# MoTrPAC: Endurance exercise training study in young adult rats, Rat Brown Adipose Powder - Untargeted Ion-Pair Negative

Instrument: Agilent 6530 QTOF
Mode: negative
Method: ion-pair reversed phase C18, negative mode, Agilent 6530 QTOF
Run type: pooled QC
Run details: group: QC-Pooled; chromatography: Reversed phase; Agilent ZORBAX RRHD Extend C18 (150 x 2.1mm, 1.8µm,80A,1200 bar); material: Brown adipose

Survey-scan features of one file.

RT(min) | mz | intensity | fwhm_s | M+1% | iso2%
13.16 | 451.015 | 2.5e3 | 25 | - | -
13.16 | 457.012 | 2.2e3 | 19 | - | -
13.16 | 646.037 | 2.2e3 | 9 | - | -
13.18 | 537.018 | 5.4e3 | 44 | - | -
13.18 | 597.031 | 5.1e3 | 27 | - | -
13.18 | 378.153 | 4.8e3 | 5 | - | -
13.18 | 515.016 | 4.4e3 | 39 | - | -
13.18 | 529.025 | 4.1e3 | 34 | - | -
13.18 | 589.034 | 3.8e3 | 28 | - | -
13.18 | 509.019 | 3.1e3 | 24 | - | -
13.18 | 827.040 | 3.0e3 | 18 | - | -
13.18 | 471.011 | 2.9e3 | 27 | - | -
13.18 | 807.039 | 2.8e3 | 18 | - | -
13.18 | 236.105 | 2.7e3 | 4 | - | -
13.18 | 813.041 | 2.6e3 | 13 | - | -
13.20 | 505.013 | 5.3e3 | 51 | - | -
13.20 | 593.028 | 4.2e3 | 51 | - | -
13.20 | 557.029 | 3.8e3 | 45 | - | -
13.20 | 375.178 | 3.7e3 | 4 | - | -
13.20 | 475.006 | 2.9e3 | 41 | - | -
13.20 | 433.010 | 2.5e3 | 37 | - | -
13.20 | 570.030 | 2.3e3 | 23 | - | -
13.20 | 861.051 | 2.2e3 | 47 | - | -
13.21 | 611.031 | 5.8e3 | 30 | - | -
13.21 | 561.025 | 4.0e3 | 61 | - | -
13.21 | 439.008 | 2.6e3 | 26 | - | -
13.21 | 877.057 | 2.4e3 | 36 | - | -
13.21 | 634.039 | 2.3e3 | 14 | - | -
13.23 | 691.037 | 5.4e3 | 46 | - | -
13.23 | 563.025 | 4.7e3 | 48 | - | -
13.23 | 487.019 | 4.6e3 | 41 | - | -
13.23 | 559.028 | 4.5e3 | 33 | - | -
13.23 | 549.022 | 4.5e3 | 38 | - | -
13.23 | 565.028 | 4.2e3 | 30 | - | -
13.23 | 419.004 | 2.4e3 | 35 | - | -
13.23 | 582.029 | 2.3e3 | 14 | - | -
13.23 | 401.005 | 2.3e3 | 51 | - | -
13.23 | 666.046 | 2.3e3 | 20 | - | -
13.25 | 551.027 | 5.5e3 | 31 | - | -
13.25 | 605.030 | 4.3e3 | 28 | - | -
13.25 | 553.024 | 3.4e3 | 24 | - | -
13.25 | 495.017 | 3.3e3 | 28 | - | -
13.25 | 525.018 | 3.3e3 | 8 | - | -
13.25 | 556.022 | 2.2e3 | 24 | - | -
13.26 | 519.023 | 5.1e3 | 35 | - | -
13.26 | 533.019 | 4.0e3 | 18 | 46 | 97
13.26 | 653.037 | 4.0e3 | 27 | - | -
13.26 | 769.043 | 3.7e3 | 27 | - | -
13.26 | 837.043 | 2.9e3 | 21 | - | -
13.26 | 620.034 | 2.8e3 | 31 | - | -
13.26 | 465.012 | 2.5e3 | 30 | - | -
13.26 | 451.007 | 2.4e3 | 27 | - | -
13.28 | 615.032 | 5.8e3 | 34 | - | -
13.28 | 583.028 | 5.1e3 | 30 | - | -
13.28 | 621.034 | 5.0e3 | 41 | 53 | 90
13.28 | 575.028 | 4.3e3 | 45 | - | -
13.28 | 829.048 | 3.1e3 | 34 | - | -
13.28 | 648.039 | 2.8e3 | 18 | - | -
13.28 | 602.024 | 2.7e3 | 7 | - | -
13.28 | 463.008 | 2.5e3 | 36 | - | -
13.28 | 670.036 | 2.4e3 | 10 | - | -
13.30 | 643.032 | 5.7e3 | 54 | - | -
13.30 | 581.024 | 5.1e3 | 51 | - | -
13.30 | 473.010 | 4.0e3 | 37 | - | -
13.30 | 507.024 | 2.8e3 | 47 | - | -
13.30 | 479.013 | 2.7e3 | 15 | - | -
13.30 | 610.040 | 2.3e3 | 12 | - | -
13.30 | 445.012 | 2.3e3 | 31 | - | -
13.31 | 595.028 | 4.9e3 | 51 | - | -
13.31 | 659.034 | 4.9e3 | 61 | - | -
13.31 | 657.034 | 4.8e3 | 57 | - | -
13.31 | 541.016 | 3.6e3 | 11 | - | -
13.31 | 630.030 | 2.6e3 | 19 | - | -
13.31 | 692.043 | 2.6e3 | 23 | - | -
13.31 | 847.047 | 2.6e3 | 24 | - | -
13.31 | 578.037 | 2.2e3 | 11 | - | -
13.33 | 601.027 | 7.2e3 | 46 | - | -
13.33 | 627.029 | 4.9e3 | 63 | - | -
13.33 | 639.035 | 4.6e3 | 32 | - | -
13.33 | 705.038 | 4.6e3 | 41 | - | -
13.33 | 523.009 | 4.5e3 | 44 | - | -
13.33 | 543.024 | 3.8e3 | 55 | - | -
13.33 | 799.050 | 3.8e3 | 53 | - | -
13.33 | 495.011 | 3.7e3 | 24 | - | -
13.33 | 491.006 | 3.6e3 | 49 | - | -
13.33 | 787.051 | 3.6e3 | 9 | - | -
13.33 | 813.050 | 3.5e3 | 23 | - | -
13.33 | 503.011 | 3.3e3 | 31 | - | -
13.33 | 529.016 | 3.3e3 | 7 | 52 | -
13.33 | 841.041 | 3.1e3 | 14 | - | -
13.33 | 485.016 | 2.9e3 | 43 | - | -
13.33 | 652.032 | 2.9e3 | 15 | - | -
13.33 | 309.101 | 2.9e3 | 4 | - | -
13.33 | 521.018 | 2.9e3 | 16 | - | -
13.33 | 865.059 | 2.7e3 | 36 | - | -
13.33 | 867.056 | 2.6e3 | 39 | - | -
13.33 | 570.029 | 2.6e3 | 8 | - | -
13.33 | 636.034 | 2.4e3 | 9 | - | -
13.33 | 475.021 | 2.4e3 | 39 | - | -
13.33 | 459.003 | 2.3e3 | 6 | - | -
13.33 | 538.020 | 2.3e3 | 27 | - | -
13.35 | 695.033 | 5.8e3 | 51 | 38 | -
13.35 | 579.029 | 5.3e3 | 38 | - | -
13.35 | 591.030 | 5.3e3 | 41 | 46 | -
13.35 | 689.036 | 5.1e3 | 49 | - | -
13.35 | 625.034 | 4.6e3 | 36 | - | -
13.35 | 607.030 | 4.5e3 | 55 | 55 | -
13.35 | 589.029 | 4.4e3 | 16 | - | -
13.35 | 573.026 | 4.1e3 | 25 | 49 | -
13.35 | 793.046 | 3.8e3 | 20 | 54 | -
13.35 | 805.043 | 3.7e3 | 29 | - | -
13.35 | 511.016 | 3.5e3 | 19 | - | -
13.35 | 855.053 | 2.8e3 | 54 | - | -
13.35 | 672.038 | 2.7e3 | 27 | - | -
13.35 | 606.035 | 2.4e3 | 18 | - | -
13.35 | 588.032 | 2.2e3 | 22 | - | -
13.36 | 637.026 | 5.4e3 | 50 | - | -
13.36 | 707.037 | 4.7e3 | 47 | - | -
13.36 | 719.036 | 4.5e3 | 57 | - | -
13.36 | 571.026 | 3.9e3 | 24 | - | -
13.36 | 527.019 | 3.6e3 | 29 | - | -
13.36 | 628.035 | 3.3e3 | 39 | - | -
13.36 | 600.024 | 3.0e3 | 35 | - | -
13.36 | 670.045 | 2.7e3 | 20 | - | -
13.36 | 441.003 | 2.7e3 | 32 | - | -
13.36 | 618.035 | 2.4e3 | 13 | - | -
13.36 | 704.049 | 2.4e3 | 20 | - | -
13.36 | 654.043 | 2.4e3 | 30 | - | -
13.38 | 569.023 | 6.3e3 | 46 | - | -
13.38 | 641.034 | 4.5e3 | 65 | 61 | -
13.38 | 549.017 | 4.2e3 | 31 | - | -
13.38 | 577.027 | 4.2e3 | 62 | - | -
13.38 | 781.047 | 4.1e3 | 46 | - | -
13.38 | 573.015 | 4.0e3 | 7 | - | -
13.38 | 545.024 | 3.8e3 | 57 | - | -
13.38 | 817.050 | 3.6e3 | 48 | - | -
13.38 | 525.014 | 3.1e3 | 21 | - | -
13.38 | 841.054 | 2.8e3 | 33 | 54 | 102
13.38 | 278.143 | 2.8e3 | 4 | - | -
13.38 | 630.041 | 2.6e3 | 7 | - | -
13.38 | 598.033 | 2.5e3 | 40 | - | -
13.38 | 594.029 | 2.5e3 | 41 | - | -
13.40 | 587.021 | 5.9e3 | 47 | - | -
13.40 | 665.034 | 5.3e3 | 51 | 45 | -
13.40 | 753.043 | 4.4e3 | 51 | - | -
13.40 | 599.026 | 4.4e3 | 8 | - | -
13.40 | 763.040 | 4.2e3 | 53 | - | -
13.40 | 681.036 | 3.9e3 | 28 | - | -
13.40 | 497.019 | 3.8e3 | 46 | - | -
13.40 | 616.029 | 2.8e3 | 53 | - | -
13.40 | 849.053 | 2.6e3 | 38 | - | -
13.40 | 732.049 | 2.3e3 | 22 | - | -
13.40 | 826.041 | 2.2e3 | 13 | - | -
13.40 | 580.035 | 2.2e3 | 16 | - | -
13.41 | 651.030 | 6.5e3 | 46 | 43 | -
13.41 | 709.035 | 5.6e3 | 52 | - | -
13.41 | 613.026 | 5.2e3 | 60 | 59 | -
13.41 | 741.041 | 5.1e3 | 56 | - | -
13.41 | 603.029 | 4.7e3 | 49 | 44 | -
13.41 | 609.029 | 4.4e3 | 54 | - | -
13.41 | 585.023 | 4.3e3 | 52 | - | -
13.41 | 803.046 | 3.9e3 | 36 | - | -
13.41 | 517.016 | 3.7e3 | 59 | - | -
13.41 | 819.049 | 3.5e3 | 56 | - | -
13.41 | 815.052 | 3.3e3 | 44 | - | -
13.41 | 418.998 | 3.0e3 | 9 | - | -
13.41 | 831.052 | 3.0e3 | 50 | - | -
13.41 | 863.056 | 2.8e3 | 53 | - | -
13.41 | 612.041 | 2.6e3 | 8 | - | -
13.41 | 596.034 | 2.6e3 | 28 | - | -
13.41 | 700.039 | 2.5e3 | 36 | - | -
13.41 | 891.062 | 2.2e3 | 21 | - | -
13.43 | 619.025 | 6.6e3 | 43 | - | -
13.43 | 693.035 | 5.5e3 | 50 | - | -
13.43 | 679.037 | 5.3e3 | 49 | - | -
13.43 | 663.028 | 5.3e3 | 62 | - | -
13.43 | 631.025 | 5.0e3 | 57 | - | -
13.43 | 759.039 | 5.0e3 | 48 | - | -
13.43 | 711.035 | 4.9e3 | 49 | - | -
13.43 | 649.026 | 4.6e3 | 45 | - | -
13.43 | 565.026 | 4.6e3 | 5 | 44 | 95
13.43 | 623.029 | 4.1e3 | 11 | - | -
13.43 | 783.052 | 4.1e3 | 50 | - | -
13.43 | 823.049 | 3.3e3 | 51 | - | -
13.43 | 644.035 | 3.1e3 | 47 | - | -
13.43 | 489.014 | 3.0e3 | 49 | - | -
13.43 | 758.039 | 2.8e3 | 6 | - | -
13.43 | 881.064 | 2.3e3 | 14 | 54 | 89
13.43 | 686.037 | 2.3e3 | 10 | - | -
13.43 | 871.061 | 2.3e3 | 30 | - | -
13.45 | 697.037 | 5.8e3 | 54 | 46 | -
13.45 | 597.025 | 5.4e3 | 24 | - | -
13.45 | 555.016 | 5.4e3 | 47 | 90 | -
13.45 | 669.030 | 5.2e3 | 51 | 54 | 95
13.45 | 673.036 | 5.0e3 | 39 | - | -
13.45 | 661.036 | 5.0e3 | 42 | - | -
13.45 | 721.040 | 4.9e3 | 47 | - | -
13.45 | 717.041 | 4.5e3 | 40 | - | -
13.45 | 779.047 | 4.3e3 | 47 | - | -
13.45 | 458.239 | 4.2e3 | 5 | - | -
13.45 | 785.050 | 4.1e3 | 35 | - | -
13.45 | 527.012 | 4.0e3 | 25 | - | -
13.45 | 702.044 | 3.2e3 | 16 | - | -
13.45 | 610.032 | 3.1e3 | 16 | - | -
13.45 | 839.054 | 2.8e3 | 26 | - | -
13.45 | 724.045 | 2.8e3 | 23 | - | -
13.45 | 471.007 | 2.8e3 | 17 | - | -
13.45 | 606.021 | 2.6e3 | 23 | - | -
13.45 | 859.053 | 2.6e3 | 47 | - | -
13.46 | 684.239 | 7.9e3 | 5 | 30 | -
13.46 | 633.032 | 7.1e3 | 38 | - | -
13.46 | 769.217 | 6.4e3 | 6 | 28 | -
13.46 | 854.195 | 6.0e3 | 5 | - | -
13.46 | 675.035 | 5.5e3 | 48 | - | -
13.46 | 617.026 | 4.6e3 | 46 | - | -
13.46 | 939.171 | 4.4e3 | 5 | - | -
13.46 | 1024.150 | 4.1e3 | 5 | - | -
13.46 | 775.044 | 4.0e3 | 55 | 67 | -
13.46 | 892.212 | 3.8e3 | 7 | 46 | -
13.46 | 805.053 | 3.7e3 | 25 | - | -
13.46 | 690.044 | 3.4e3 | 33 | - | -
13.46 | 602.033 | 3.2e3 | 20 | - | -
13.46 | 513.011 | 3.1e3 | 9 | - | -
13.46 | 477.011 | 3.0e3 | 33 | - | -
13.46 | 688.044 | 2.9e3 | 30 | - | -
13.46 | 682.026 | 2.8e3 | 16 | - | -
13.46 | 584.032 | 2.5e3 | 25 | - | -
13.46 | 668.034 | 2.3e3 | 27 | - | -
13.48 | 611.026 | 4.8e3 | 22 | - | -
13.48 | 771.044 | 4.6e3 | 47 | - | -
13.48 | 767.045 | 4.5e3 | 48 | - | -
13.48 | 755.044 | 4.4e3 | 56 | - | -
13.48 | 639.034 | 4.3e3 | 8 | - | -
13.48 | 797.049 | 4.2e3 | 47 | - | -
13.48 | 529.014 | 3.8e3 | 11 | - | -
13.48 | 807.048 | 3.7e3 | 34 | - | -
13.48 | 541.010 | 3.5e3 | 23 | - | -
13.48 | 626.034 | 3.3e3 | 31 | - | -
13.48 | 835.055 | 3.3e3 | 22 | - | -
13.48 | 845.057 | 2.8e3 | 35 | - | -
13.48 | 853.056 | 2.7e3 | 48 | - | -
13.48 | 1194.103 | 2.6e3 | 4 | - | -
13.48 | 1109.129 | 2.5e3 | 4 | - | -
13.48 | 857.058 | 2.5e3 | 29 | - | -
13.48 | 756.058 | 2.5e3 | 10 | - | -
13.50 | 316.921 | 8.7e3 | 109 | - | -
13.50 | 715.039 | 5.7e3 | 48 | - | -
13.50 | 629.030 | 5.5e3 | 53 | 52 | -
13.50 | 733.040 | 5.5e3 | 44 | - | -
13.50 | 745.034 | 5.2e3 | 47 | - | -
13.50 | 725.038 | 5.2e3 | 44 | - | -
13.50 | 553.015 | 3.7e3 | 26 | - | -
13.50 | 795.041 | 3.6e3 | 39 | - | -
13.50 | 821.049 | 3.2e3 | 39 | - | -
13.50 | 652.027 | 3.2e3 | 29 | - | -
13.50 | 869.062 | 3.1e3 | 58 | - | -
13.50 | 708.044 | 3.0e3 | 24 | - | -
13.50 | 487.010 | 2.9e3 | 9 | - | -
13.50 | 660.035 | 2.9e3 | 43 | - | -
13.50 | 696.033 | 2.8e3 | 16 | - | -
13.50 | 638.036 | 2.7e3 | 35 | - | -
13.50 | 861.063 | 2.2e3 | 18 | - | -
13.51 | 731.038 | 4.4e3 | 44 | - | -
13.51 | 539.023 | 3.5e3 | 56 | - | -
13.51 | 710.041 | 3.1e3 | 55 | - | -
13.51 | 648.031 | 3.0e3 | 23 | - | -
13.51 | 837.057 | 3.0e3 | 28 | - | -
13.51 | 686.047 | 2.8e3 | 33 | - | -
13.51 | 744.047 | 2.7e3 | 47 | - | -
13.53 | 773.046 | 4.8e3 | 39 | - | -
13.53 | 765.043 | 4.1e3 | 54 | 66 | -
13.53 | 801.048 | 3.7e3 | 37 | - | -
13.53 | 521.010 | 3.2e3 | 23 | - | -
13.53 | 662.039 | 3.1e3 | 20 | - | -
13.53 | 511.009 | 2.8e3 | 14 | - | -
13.53 | 473.005 | 2.4e3 | 16 | - | -
13.53 | 586.023 | 2.3e3 | 21 | - | -
13.53 | 814.051 | 2.3e3 | 13 | - | -
13.53 | 588.026 | 2.3e3 | 17 | - | -
13.55 | 464.302 | 6.5e3 | 5 | 28 | -
13.55 | 683.034 | 5.8e3 | 48 | - | -
13.55 | 727.033 | 5.7e3 | 60 | - | -
13.55 | 527.296 | 5.5e3 | 5 | 33 | -
13.55 | 599.018 | 4.9e3 | 22 | - | -
13.55 | 681.027 | 4.9e3 | 48 | - | -
13.55 | 739.041 | 4.5e3 | 54 | - | -
13.55 | 749.043 | 4.2e3 | 51 | - | -
13.55 | 571.017 | 4.2e3 | 17 | 42 | -
13.55 | 595.020 | 4.0e3 | 13 | - | -
13.55 | 793.052 | 3.7e3 | 28 | - | -
13.55 | 722.046 | 3.3e3 | 38 | - | -
13.55 | 833.052 | 3.0e3 | 46 | - | -
13.55 | 612.032 | 2.9e3 | 33 | - | -
13.55 | 634.033 | 2.9e3 | 24 | - | -
13.55 | 499.014 | 2.9e3 | 17 | - | -
13.55 | 786.056 | 2.8e3 | 22 | - | -
13.55 | 847.060 | 2.8e3 | 31 | - | -
13.55 | 724.038 | 2.7e3 | 7 | - | -
13.55 | 714.046 | 2.6e3 | 11 | - | -
13.55 | 618.021 | 2.6e3 | 16 | - | -
13.55 | 792.052 | 2.5e3 | 38 | - | -
13.56 | 241.145 | 6.8e3 | 6 | - | -
13.56 | 747.041 | 5.4e3 | 44 | - | -
13.56 | 761.042 | 5.3e3 | 41 | - | -
13.56 | 647.036 | 4.9e3 | 39 | - | -
13.56 | 737.040 | 4.6e3 | 53 | - | -
13.56 | 735.044 | 4.5e3 | 54 | - | -
13.56 | 625.027 | 4.4e3 | 21 | - | -
13.56 | 322.169 | 3.5e3 | 5 | - | -
13.56 | 664.033 | 3.3e3 | 49 | - | -
13.56 | 416.277 | 3.2e3 | 8 | - | -
13.56 | 589.018 | 3.1e3 | 23 | - | -
13.56 | 752.055 | 3.1e3 | 9 | - | -
13.56 | 650.031 | 2.9e3 | 45 | - | -
13.56 | 825.052 | 2.9e3 | 47 | - | -
13.56 | 736.057 | 2.6e3 | 19 | - | -
13.56 | 680.042 | 2.6e3 | 41 | - | -
13.56 | 590.023 | 2.2e3 | 22 | - | -
13.56 | 800.057 | 2.2e3 | 48 | - | -
13.58 | 655.030 | 5.6e3 | 51 | - | -
13.58 | 677.033 | 5.4e3 | 58 | 59 | -
13.58 | 751.042 | 5.1e3 | 44 | 56 | -
13.58 | 605.019 | 4.9e3 | 33 | - | -
13.58 | 615.022 | 4.5e3 | 19 | - | -
13.58 | 653.029 | 4.2e3 | 33 | 65 | -
13.58 | 565.018 | 3.9e3 | 6 | - | -
13.58 | 809.043 | 3.8e3 | 32 | - | -
13.58 | 533.009 | 3.7e3 | 15 | - | -
13.58 | 575.019 | 3.7e3 | 25 | - | -
13.58 | 696.042 | 3.6e3 | 8 | - | -
13.58 | 795.048 | 3.2e3 | 23 | - | -
13.58 | 469.003 | 2.9e3 | 4 | - | -
13.58 | 746.038 | 2.7e3 | 16 | - | -
13.58 | 674.041 | 2.7e3 | 49 | - | -
13.58 | 483.006 | 2.6e3 | 19 | - | -
13.58 | 682.039 | 2.6e3 | 45 | - | -
13.58 | 806.054 | 2.3e3 | 44 | - | -
13.58 | 782.053 | 2.2e3 | 41 | - | -
13.60 | 702.064 | 1.0e4 | 5 | - | -
13.60 | 872.026 | 6.3e3 | 5 | - | -
13.60 | 957.001 | 5.7e3 | 5 | - | -
13.60 | 645.029 | 5.3e3 | 68 | 63 | -
13.60 | 713.031 | 5.0e3 | 36 | - | -
13.60 | 703.040 | 4.9e3 | 51 | 60 | -
13.60 | 757.040 | 4.8e3 | 44 | 56 | -
13.60 | 699.032 | 4.7e3 | 51 | - | -
13.60 | 623.018 | 4.5e3 | 21 | - | -
13.60 | 667.032 | 4.1e3 | 61 | - | -
13.60 | 603.015 | 4.0e3 | 20 | - | -
13.60 | 1041.976 | 3.9e3 | 5 | - | -
13.60 | 507.004 | 3.4e3 | 24 | - | -
13.60 | 720.044 | 3.1e3 | 39 | - | -
13.60 | 1126.952 | 2.8e3 | 5 | - | -
13.60 | 760.046 | 2.8e3 | 43 | - | -
13.60 | 688.036 | 2.8e3 | 22 | - | -
13.60 | 676.041 | 2.7e3 | 44 | - | -
13.60 | 718.043 | 2.7e3 | 39 | - | -
13.60 | 513.011 | 2.4e3 | 14 | - | -
13.60 | 798.054 | 2.4e3 | 38 | - | -
13.60 | 634.028 | 2.4e3 | 18 | - | -
13.60 | 836.060 | 2.3e3 | 35 | - | -
13.60 | 602.023 | 2.3e3 | 13 | - | -
13.60 | 818.058 | 2.3e3 | 34 | - | -
13.60 | 596.025 | 2.2e3 | 6 | - | -
13.60 | 794.058 | 2.2e3 | 25 | - | -
13.60 | 574.018 | 2.2e3 | 18 | - | -
13.61 | 743.040 | 5.3e3 | 45 | - | -
13.61 | 729.037 | 4.7e3 | 44 | 62 | 93
13.61 | 791.045 | 4.4e3 | 49 | - | -
13.61 | 685.038 | 4.3e3 | 49 | 66 | -
13.61 | 635.032 | 4.2e3 | 48 | - | -
13.61 | 563.015 | 3.3e3 | 13 | - | -
13.61 | 728.042 | 3.2e3 | 51 | - | -
13.61 | 539.010 | 3.0e3 | 21 | - | -
13.61 | 809.050 | 2.9e3 | 23 | 78 | -
13.61 | 873.053 | 2.6e3 | 44 | - | -
13.61 | 672.046 | 2.5e3 | 17 | - | -
13.61 | 784.054 | 2.5e3 | 43 | - | -
13.61 | 489.004 | 2.4e3 | 16 | - | -
13.61 | 610.036 | 2.2e3 | 12 | - | -
13.61 | 804.053 | 2.2e3 | 29 | - | -
13.61 | 816.053 | 2.2e3 | 37 | - | -
13.63 | 632.028 | 3.3e3 | 49 | - | -
13.63 | 646.031 | 3.0e3 | 8 | - | -
13.63 | 658.044 | 3.0e3 | 15 | - | -
13.63 | 772.054 | 2.6e3 | 51 | - | -
13.63 | 774.050 | 2.6e3 | 49 | - | -
13.63 | 843.050 | 2.5e3 | 18 | - | -
13.63 | 750.052 | 2.4e3 | 47 | - | -
13.63 | 796.055 | 2.3e3 | 13 | - | -
13.65 | 701.034 | 6.3e3 | 49 | - | -
13.65 | 445.200 | 4.8e3 | 5 | - | -
13.65 | 725.032 | 4.4e3 | 8 | - | -
13.65 | 769.044 | 4.2e3 | 22 | - | -
13.65 | 591.018 | 3.6e3 | 9 | - | -
13.65 | 811.059 | 3.6e3 | 10 | - | -
13.65 | 706.043 | 3.1e3 | 30 | - | -
13.65 | 684.040 | 3.0e3 | 40 | - | -
13.65 | 762.048 | 2.7e3 | 28 | - | -
13.65 | 503.004 | 2.6e3 | 5 | - | -
